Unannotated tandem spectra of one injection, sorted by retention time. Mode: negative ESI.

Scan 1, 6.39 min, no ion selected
{"peaks": {"241.0000": 100}}

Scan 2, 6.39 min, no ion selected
{"peaks": {"255.2000": 100}}

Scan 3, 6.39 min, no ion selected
{"peaks": {"255.2000": 100}}

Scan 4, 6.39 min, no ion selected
{"peaks": {"255.2000": 100}}

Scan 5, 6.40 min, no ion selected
{"peaks": {"255.2000": 100}}

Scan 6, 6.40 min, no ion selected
{"peaks": {"288.2900": 100}}

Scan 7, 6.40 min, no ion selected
{"peaks": {"241.2000": 100}}

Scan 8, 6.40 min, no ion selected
{"peaks": {"241.0000": 100}}

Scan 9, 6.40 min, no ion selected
{"peaks": {"255.2000": 100}}

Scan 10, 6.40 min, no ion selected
{"peaks": {"255.2000": 100}}

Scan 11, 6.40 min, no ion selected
{"peaks": {"255.2000": 100}}

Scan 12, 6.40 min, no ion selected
{"peaks": {"255.2000": 100}}

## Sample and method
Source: Mus musculus
MS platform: Agilent 6460 QQQ
Method: standard dilution 1 in 20
Extract: no heat step
Treatment: MED1 low-complexity domain with 150 nM RNA
Fraction: input
Material: liver metabolite extract with MED1 condensates
Metabolite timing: added before incubation
Study: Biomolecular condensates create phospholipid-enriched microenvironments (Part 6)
